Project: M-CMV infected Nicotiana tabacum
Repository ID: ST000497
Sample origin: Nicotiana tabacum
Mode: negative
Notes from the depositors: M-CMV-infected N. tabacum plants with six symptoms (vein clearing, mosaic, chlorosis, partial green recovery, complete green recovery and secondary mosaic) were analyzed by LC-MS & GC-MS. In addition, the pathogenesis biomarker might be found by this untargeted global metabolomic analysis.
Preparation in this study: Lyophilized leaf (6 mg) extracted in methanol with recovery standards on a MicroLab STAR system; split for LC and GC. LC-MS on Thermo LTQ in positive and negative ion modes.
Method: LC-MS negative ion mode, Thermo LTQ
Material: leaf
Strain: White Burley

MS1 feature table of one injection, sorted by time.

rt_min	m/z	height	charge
2.93	236.1	3.8e3	-
2.93	820.0	3.7e3	-
2.93	175.2	3.7e3	-
2.93	284.1	3.4e3	1
2.93	841.1	2.7e3	1
2.93	378.2	2.6e3	-
2.93	300.2	2.3e3	-
2.93	640.1	2.2e3	1
2.93	857.2	2.1e3	1
2.93	261.0	2.0e3	-
2.93	383.3	1.6e3	-
2.93	642.0	1.4e3	1
2.93	286.2	1.2e3	-
2.93	384.4	1.0e3	-
2.93	302.2	9.4e2	-
2.93	301.2	8.5e2	-
2.93	457.1	7.8e2	-
2.93	290.0	7.6e2	-
2.93	238.2	7.3e2	-
2.93	577.4	7.0e2	-
2.93	476.2	6.7e2	-
2.93	348.3	6.1e2	-
2.93	372.8	5.7e2	-
2.93	274.1	5.5e2	-
2.94	437.1	4.6e3	1
2.94	245.9	4.6e3	-
2.94	823.0	4.5e3	-
2.94	216.2	4.3e3	1
2.94	467.2	2.6e3	-
2.94	638.2	2.3e3	1
2.94	839.1	2.0e3	1
2.94	439.1	1.7e3	-
2.94	257.6	1.5e3	-
2.94	451.0	1.5e3	-
2.94	407.3	1.2e3	-
2.94	263.1	1.1e3	-
2.94	440.1	1.0e3	-
2.94	441.2	1.0e3	-
2.94	307.3	8.9e2	-
2.94	506.2	5.3e2	-
